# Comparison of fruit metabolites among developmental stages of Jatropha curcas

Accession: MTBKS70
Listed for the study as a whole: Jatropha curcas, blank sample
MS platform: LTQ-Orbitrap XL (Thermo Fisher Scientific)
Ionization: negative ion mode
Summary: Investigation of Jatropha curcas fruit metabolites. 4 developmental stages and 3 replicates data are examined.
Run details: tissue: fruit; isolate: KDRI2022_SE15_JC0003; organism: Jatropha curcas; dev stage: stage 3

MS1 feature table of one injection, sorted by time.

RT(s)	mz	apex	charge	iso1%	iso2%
859	391.946	1.2e5	-	-	-
859	337.020	1.2e5	-	-	-
859	392.977	1.1e5	-	-	-
859	266.981	1.1e5	-	-	-
859	169.021	9.4e4	-	-	-
859	577.581	7.5e4	-	-	-
861	655.150	1.4e5	-	-	-
861	169.019	1.1e5	-	-	-
862	531.134	2.4e5	1	23	-
862	755.096	1.4e5	1	32	-
864	411.033	3.4e5	-	-	-
864	1025.417	2.0e5	1	51	20
864	897.158	1.2e5	1	49	-
865	1241.349	2.4e5	1	60	-
865	893.127	1.5e5	-	-	-
865	1172.162	1.1e5	-	-	-
865	479.010	1.1e5	-	-	-
865	1229.101	9.6e4	1	61	-
865	854.094	8.2e4	-	-	-
867	411.010	2.5e5	-	-	-
867	845.035	1.5e5	-	-	-
867	743.096	1.2e5	-	-	-
867	433.005	1.0e5	-	-	-
867	767.132	9.3e4	-	-	-
868	411.001	1.2e5	-	-	-
868	198.988	8.9e4	-	-	-
872	355.103	3.2e5	1	23	-
873	229.071	5.1e5	1	13	-
873	197.045	1.9e5	-	-	-
873	755.180	1.4e5	-	-	-
873	865.197	1.2e5	-	-	-
873	578.179	6.9e4	-	-	-
875	523.085	2.6e5	-	-	-
875	117.056	1.3e5	-	-	-
875	709.074	1.1e5	-	-	-
875	409.134	9.7e4	-	-	-
875	899.139	7.3e4	-	-	-
877	836.217	2.8e5	1	56	-
877	707.077	1.5e5	-	-	-
877	651.249	1.3e5	-	-	-
877	550.103	8.8e4	-	-	-
879	380.155	1.8e5	-	-	-
879	164.071	1.6e5	-	-	-
879	323.134	1.1e5	-	-	-
879	299.076	8.4e4	-	-	-
879	307.103	7.5e4	-	-	-
881	345.082	2.9e5	-	-	-
881	401.108	2.5e5	-	-	-
881	242.051	1.3e5	-	-	-
881	227.055	9.7e4	-	-	-
881	195.030	7.6e4	-	-	-
882	499.144	1.6e5	1	27	-
884	147.030	8.3e4	-	-	-
886	291.108	7.7e5	1	14	-
886	175.061	1.4e5	-	-	-
886	1011.254	1.1e5	1	64	-
886	337.113	9.7e4	-	-	-
888	1178.427	5.2e5	1	52	20
888	1146.687	4.2e5	1	41	-
888	962.496	1.9e5	1	60	-
888	1319.647	1.8e5	1	84	-
888	640.216	1.6e5	-	-	-
888	578.151	1.5e5	2	71	-
888	1157.310	1.2e5	1	98	-
888	465.123	7.0e4	-	-	-
889	570.067	7.4e5	1	29	-
889	440.927	6.9e5	1	21	44
889	659.393	6.4e5	-	-	-
889	438.930	5.0e5	1	19	-
889	1448.787	2.4e5	1	99	47
889	384.078	2.3e5	-	-	-
889	444.921	7.4e4	-	-	-
889	601.154	6.7e4	-	-	-
891	399.024	6.8e5	1	15	-
891	222.956	5.0e5	-	-	-
891	170.046	2.1e5	-	-	-
891	217.029	1.6e5	-	-	-
891	225.055	1.0e5	-	-	-
891	835.352	9.3e4	-	-	-
891	403.019	7.6e4	-	-	-
891	577.471	7.0e4	-	-	-
893	179.052	8.5e4	-	-	-
895	225.065	2.7e5	-	-	-
895	225.057	2.0e5	-	-	-
895	225.068	6.7e4	-	-	-
895	371.097	6.6e4	-	-	-
896	382.099	9.1e4	-	-	-
896	174.956	8.9e4	-	-	-
896	375.056	8.8e4	-	-	-
898	217.119	1.2e5	-	-	-
898	344.098	1.0e5	-	-	-
898	209.055	9.2e4	-	-	-
900	813.076	2.2e5	1	38	-
900	128.959	6.9e4	-	-	-
902	756.190	8.1e4	-	-	-
902	467.118	7.1e4	-	-	-
903	366.082	1.5e5	-	-	-
903	577.626	7.8e4	-	-	-
903	225.087	7.7e4	-	-	-
905	438.072	6.9e5	1	17	53
905	398.166	5.1e5	1	15	-
905	281.098	3.3e5	-	-	-
905	254.079	2.9e5	-	-	-
905	146.082	2.3e5	-	-	-
905	264.108	1.4e5	-	-	-
905	256.076	7.1e4	-	-	-
905	883.227	7.1e4	-	-	-
907	309.118	1.8e5	-	-	-
907	161.082	1.4e5	-	-	-
907	383.011	7.7e4	-	-	-
909	933.191	7.8e4	-	-	-
910	143.035	7.0e5	-	-	-
910	550.176	2.2e5	1	22	-
910	279.108	1.6e5	-	-	-
910	401.108	1.3e5	-	-	-
910	345.082	1.1e5	-	-	-
912	465.087	1.1e5	-	-	-
914	394.062	6.9e5	1	12	-
914	699.116	3.2e5	1	42	-
914	421.061	2.3e5	-	-	-
914	1161.392	9.2e4	-	-	-
914	555.029	8.3e4	-	-	-
914	945.461	7.8e4	-	-	-
916	519.053	1.6e5	-	-	-
916	429.033	9.1e4	-	-	-
916	315.108	8.0e4	-	-	-
916	833.153	7.9e4	-	-	-
917	843.181	1.9e5	1	35	-
917	645.129	1.9e5	1	17	-
917	832.185	1.0e5	1	51	-
919	617.113	1.4e5	-	-	-
919	161.960	1.2e5	-	-	-
919	268.961	7.7e4	-	-	-
919	1146.285	7.0e4	1	74	-
921	727.192	3.0e5	1	30	-
921	373.113	1.4e5	-	-	-
923	395.110	2.0e5	-	-	-
923	535.165	1.9e5	-	-	-
923	563.160	1.6e5	-	-	-
923	341.090	1.5e5	-	-	-
923	225.056	1.5e5	-	-	-
924	510.154	1.4e5	-	-	-
924	261.007	8.6e4	-	-	-
926	401.021	4.0e5	-	-	-
926	149.045	3.2e5	-	-	-
926	377.108	3.1e5	-	-	-
926	331.103	9.5e4	-	-	-
926	795.173	6.8e4	-	-	-
926	265.970	6.6e4	-	-	-
928	253.056	2.4e5	-	-	-
928	311.098	1.5e5	-	-	-
928	833.067	1.4e5	-	-	-
930	818.075	5.8e5	-	-	-
930	480.143	1.9e5	1	18	-
930	613.176	1.4e5	-	-	-
930	225.056	1.3e5	-	-	-
930	135.030	7.3e4	-	-	-
933	129.019	2.2e5	-	-	-
933	941.197	1.7e5	-	-	-
933	781.050	1.2e5	-	-	-
933	478.128	1.1e5	-	-	-
933	1180.197	7.0e4	-	-	-
935	1049.287	1.6e5	-	-	-
935	313.056	1.4e5	-	-	-
935	533.150	1.1e5	-	-	-
935	173.045	9.6e4	-	-	-
937	813.076	3.2e5	1	48	-
937	743.202	6.9e4	-	-	-
938	519.053	1.7e5	-	-	-
938	572.064	1.3e5	-	-	-
938	1166.180	9.8e4	-	-	-
940	832.186	9.6e4	-	-	-
940	541.082	9.1e4	-	-	-
942	375.092	1.8e5	-	-	-
942	604.113	9.4e4	2	88	-
942	329.087	8.3e4	-	-	-
942	174.956	7.3e4	-	-	-
944	119.035	5.4e5	-	-	-
944	865.295	1.1e5	-	-	-
946	350.097	2.6e5	-	-	-
946	819.077	1.6e5	-	-	-
946	350.109	7.0e4	-	-	-
947	259.129	1.0e5	-	-	-
947	402.025	7.5e4	-	-	-
949	654.174	3.5e5	1	27	-
949	525.035	1.6e5	-	-	-
949	305.066	1.6e5	-	-	-
949	341.043	1.3e5	-	-	-
949	527.032	9.4e4	-	-	-
951	208.054	2.6e5	-	-	-
951	225.057	2.0e5	-	-	-
951	503.139	8.6e4	-	-	-
951	197.022	7.5e4	-	-	-
953	285.024	4.7e5	1	15	-
953	242.051	1.4e5	-	-	-
953	381.014	1.2e5	-	-	-
953	451.123	1.2e5	-	-	-
954	322.122	1.3e5	-	-	-
956	304.112	2.5e5	-	-	-
956	834.360	7.5e4	-	-	-
956	1167.184	6.7e4	-	-	-
958	119.035	6.4e5	-	-	-
958	660.396	2.3e5	1	26	-
958	664.180	9.8e4	-	-	-
958	378.067	8.9e4	-	-	-
958	631.129	7.0e4	-	-	-
960	351.048	8.4e4	-	-	-
960	403.124	7.6e4	-	-	-
960	473.129	7.6e4	-	-	-
960	345.082	6.7e4	-	-	-
961	679.077	1.1e5	-	-	-
961	225.068	7.6e4	-	-	-
961	905.175	7.1e4	-	-	-
963	492.171	1.2e5	-	-	-
963	267.071	8.8e4	-	-	-
965	645.129	6.6e5	1	25	-
965	215.032	4.5e5	-	-	-
965	508.178	2.3e5	1	27	-
965	847.082	1.1e5	1	56	-
967	1145.684	6.3e5	-	-	-
967	225.058	2.6e5	-	-	-
967	225.065	1.8e5	-	-	-
967	803.093	1.4e5	-	-	-
967	527.175	1.0e5	-	-	-
967	411.097	8.8e4	-	-	-
967	386.075	8.7e4	-	-	-
968	699.205	1.0e5	-	-	-
968	1322.648	9.0e4	-	-	-
970	877.329	1.1e5	-	-	-
970	351.129	1.0e5	-	-	-
970	659.178	6.6e4	2	84	-
972	112.986	1.2e5	-	-	-
972	305.066	1.2e5	-	-	-
974	648.185	1.2e5	-	-	-
974	797.175	9.6e4	-	-	-
974	1135.655	8.5e4	-	-	-
974	577.305	7.1e4	-	-	-
974	335.053	6.6e4	-	-	-
977	335.004	1.8e5	-	-	-
977	199.078	6.6e4	-	-	-
979	739.186	1.3e5	-	-	-
979	483.063	1.1e5	-	-	-
981	843.181	2.6e5	1	48	-
981	445.193	1.3e5	-	-	-
981	811.072	9.4e4	2	53	-
981	225.068	8.2e4	-	-	-
982	627.155	7.6e5	1	22	6
982	519.053	6.7e5	1	24	35
982	703.046	4.0e5	1	34	65
982	1313.119	1.3e5	1	55	-
982	225.057	1.3e5	-	-	-
982	551.064	8.8e4	-	-	-
982	472.157	6.9e4	-	-	-
982	577.355	6.8e4	-	-	-
984	546.072	5.6e5	1	20	-
984	573.072	1.5e5	-	-	-
984	605.120	1.3e5	-	-	-
984	371.097	9.6e4	-	-	-
984	483.057	8.1e4	-	-	-
984	581.044	7.5e4	-	-	-
984	179.052	6.7e4	-	-	-
987	837.098	1.6e5	1	41	-
991	184.061	7.0e5	1	6	-
991	597.144	2.1e5	1	31	-
991	570.276	1.6e5	-	-	-
991	302.171	1.3e5	-	-	-
991	497.129	1.1e5	-	-	-
993	208.054	2.2e5	-	-	-
993	364.124	8.6e4	-	-	-
994	675.191	8.2e4	-	-	-
996	732.061	1.7e5	2	91	-
996	1321.646	1.4e5	-	-	-
996	386.108	1.0e5	-	-	-
996	252.051	9.0e4	-	-	-
996	401.043	7.5e4	-	-	-
998	803.093	5.9e5	1	38	9
998	555.154	1.4e5	-	-	-
998	784.147	9.4e4	-	-	-
998	596.115	8.1e4	2	62	-
998	399.529	8.0e4	-	-	-
998	416.089	7.5e4	-	-	-
1000	983.062	4.3e5	1	52	17
1000	679.077	1.2e5	-	-	-
1000	242.051	1.0e5	-	-	-
1000	179.052	8.3e4	-	-	-
1000	411.126	8.2e4	-	-	-
1000	199.078	7.4e4	-	-	-
1002	191.056	6.2e5	1	7	-
1002	179.035	3.9e5	-	-	-
1002	164.950	1.6e5	-	-	-
1002	957.082	7.4e4	-	-	-
1003	569.074	2.8e5	-	-	-
1005	189.077	3.9e5	-	-	-
1005	899.222	1.1e5	-	-	-
1005	538.185	9.4e4	-	-	-
1007	801.067	2.0e5	-	-	-
1007	659.178	1.5e5	2	67	-
1007	187.061	1.2e5	-	-	-
1007	445.229	9.0e4	-	-	-
1007	648.059	7.6e4	-	-	-
1009	578.152	2.5e5	2	49	-
1009	1025.072	9.5e4	-	-	-
1010	869.249	2.1e5	1	50	-
1010	227.056	1.5e5	-	-	-
1010	1157.311	1.1e5	1	69	-
1010	576.164	7.1e4	-	-	-
1012	741.186	1.8e5	-	-	-
1012	831.087	1.2e5	1	43	-
1012	241.035	1.1e5	-	-	-
1012	501.266	1.1e5	-	-	-
1014	145.050	1.5e5	-	-	-
1014	179.059	1.4e5	-	-	-
1014	759.196	1.3e5	-	-	-
1014	442.091	8.1e4	-	-	-
1017	627.155	2.4e5	1	30	-
1017	965.087	1.2e5	1	71	-
1017	983.097	7.5e4	-	-	-
1017	735.066	7.4e4	2	68	-
1017	163.957	7.2e4	-	-	-
1019	737.082	1.7e5	2	69	-
1021	739.186	2.3e5	1	36	-
1021	868.241	1.5e5	2	75	-
1021	861.062	1.2e5	1	56	-
1021	674.183	1.0e5	-	-	-
1021	723.191	7.5e4	-	-	-
1021	795.212	7.1e4	2	63	-
1021	323.134	6.7e4	-	-	-
1023	1303.369	3.2e5	1	68	22
1023	815.056	2.1e5	1	38	-
1023	489.197	8.5e4	-	-	-
1024	800.232	6.4e5	1	31	9
1024	487.100	6.3e5	1	20	25
1024	671.092	4.0e5	1	28	83
1024	287.055	2.6e5	-	-	-
1024	514.119	2.1e5	1	22	-
1024	903.254	1.8e5	-	-	-
1024	1360.362	6.8e4	-	-	-
1026	1049.273	3.8e5	1	51	36
1026	244.082	2.5e5	-	-	-
1026	817.113	2.4e5	1	36	60
1026	650.207	2.2e5	-	-	-
1026	137.024	1.5e5	-	-	-
1026	796.229	9.8e4	-	-	-
1028	633.121	5.0e5	1	28	29
1028	639.053	4.7e5	2	69	-
1028	946.253	4.3e5	1	48	15
1028	341.087	3.6e5	1	20	-
1028	1195.296	2.9e5	1	63	-
1028	378.140	1.9e5	-	-	-
1028	597.179	1.7e5	-	-	-
1028	597.127	1.5e5	-	-	-
1028	660.140	1.3e5	-	-	-
1028	1297.126	1.2e5	1	64	-
1028	477.103	7.8e4	-	-	-
1028	687.139	6.7e4	-	-	-
1029	671.061	1.5e5	2	50	-
1029	648.058	6.6e4	-	-	-
1031	907.191	3.5e5	1	42	-
1031	1281.129	2.1e5	1	39	26
1031	453.092	1.3e5	-	-	-
1031	633.072	1.3e5	-	-	-
1031	931.174	7.5e4	-	-	-
1031	1027.089	6.8e4	-	-	-
1033	640.062	2.4e5	2	58	-
1035	474.244	1.8e5	-	-	-
1035	681.106	6.8e4	-	-	-
1036	443.191	3.6e5	1	21	-
1036	611.160	1.6e5	-	-	-
1036	1081.228	1.4e5	1	62	-
1036	719.072	7.5e4	-	-	-
1038	703.046	6.4e5	1	27	59
1038	619.129	6.4e5	1	30	-
1038	885.243	4.9e5	1	62	16
1038	643.186	4.3e5	1	34	-
1038	546.072	4.1e5	1	22	-
1038	931.249	2.9e5	1	45	-
1038	331.066	1.5e5	-	-	-
1038	683.145	1.4e5	1	39	-
1038	573.072	1.3e5	-	-	-
1038	529.082	1.2e5	-	-	-
1038	313.056	1.0e5	-	-	-
1038	271.045	9.7e4	-	-	-
1038	673.176	9.6e4	-	-	-
1038	581.044	8.2e4	-	-	-
1038	946.289	8.2e4	-	-	-
1038	577.301	7.5e4	-	-	-
1040	601.118	2.6e5	1	28	-
1040	637.139	2.2e5	1	33	-
1040	371.098	2.1e5	-	-	-
1040	483.066	1.5e5	-	-	-
1040	986.248	9.2e4	-	-	-
1041	337.092	1.6e5	-	-	-
1043	586.051	3.2e5	2	69	-
1043	541.053	1.6e5	2	69	-
1043	285.061	1.6e5	-	-	-
1045	741.186	2.0e5	-	-	-
1045	475.144	1.2e5	-	-	-
1046	656.056	6.6e5	2	62	-
1046	649.154	5.9e5	2	74	-
1046	1313.120	4.6e5	1	63	28
